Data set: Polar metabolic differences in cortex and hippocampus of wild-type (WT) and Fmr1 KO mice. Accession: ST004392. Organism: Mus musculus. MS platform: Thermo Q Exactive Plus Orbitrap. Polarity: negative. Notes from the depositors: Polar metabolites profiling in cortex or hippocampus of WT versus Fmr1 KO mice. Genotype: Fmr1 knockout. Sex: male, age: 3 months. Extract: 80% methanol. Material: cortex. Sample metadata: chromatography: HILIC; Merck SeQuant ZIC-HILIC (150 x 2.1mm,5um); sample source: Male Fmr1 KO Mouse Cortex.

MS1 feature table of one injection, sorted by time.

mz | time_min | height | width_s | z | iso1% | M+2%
198.917 | 10.58 | 5.4e4 | 35 | - | - | -
172.062 | 10.58 | 4.6e4 | 7 | - | - | -
124.050 | 10.58 | 4.1e4 | 7 | - | - | -
177.077 | 10.58 | 3.7e4 | 10 | - | - | -
387.045 | 10.58 | 3.5e4 | 7 | - | - | -
340.940 | 10.58 | 3.5e4 | 26 | - | - | -
236.988 | 10.58 | 3.4e4 | 10 | - | - | -
187.062 | 10.58 | 3.4e4 | 7 | - | - | -
198.078 | 10.58 | 3.3e4 | 7 | - | - | -
135.055 | 10.58 | 3.0e4 | 7 | - | - | -
206.163 | 10.58 | 2.8e4 | 29 | - | - | -
236.902 | 10.59 | 1.1e5 | 31 | - | - | -
402.080 | 10.59 | 3.4e4 | 13 | - | - | -
109.039 | 10.61 | 2.5e5 | 17 | - | - | -
254.913 | 10.61 | 1.1e5 | 33 | - | - | -
148.051 | 10.61 | 1.1e5 | 17 | - | - | -
122.035 | 10.61 | 1.0e5 | 13 | - | - | -
216.928 | 10.61 | 8.9e4 | 38 | - | - | -
133.051 | 10.61 | 7.9e4 | 13 | - | - | -
149.008 | 10.61 | 6.7e4 | 17 | - | - | -
214.996 | 10.61 | 4.9e4 | 16 | - | - | -
118.997 | 10.61 | 4.7e4 | 20 | - | - | -
81.044 | 10.61 | 4.3e4 | 12 | - | - | -
154.061 | 10.61 | 3.2e4 | 15 | - | - | -
259.037 | 10.61 | 3.0e4 | 12 | - | - | -
635.016 | 10.61 | 2.8e4 | 20 | - | - | -
520.056 | 10.61 | 4.8e4 | 22 | 1 | 28 | -
538.998 | 10.61 | 4.0e4 | 15 | - | - | -
494.946 | 10.61 | 3.1e4 | 19 | - | - | -
476.959 | 10.61 | 3.1e4 | 17 | - | - | -
163.062 | 10.63 | 1.0e5 | 15 | - | - | -
304.079 | 10.63 | 9.4e4 | 16 | - | - | -
80.964 | 10.63 | 6.0e4 | 4 | - | - | -
304.919 | 10.63 | 3.2e4 | 20 | - | - | -
83.012 | 10.63 | 2.9e4 | 12 | - | - | -
457.050 | 10.64 | 1.2e5 | 10 | 1 | 15 | -
318.989 | 10.64 | 7.6e4 | 19 | - | - | -
519.052 | 10.66 | 2.9e5 | 22 | - | - | -
281.004 | 10.66 | 6.7e4 | 23 | - | - | -
314.880 | 10.66 | 5.1e4 | 15 | - | - | -
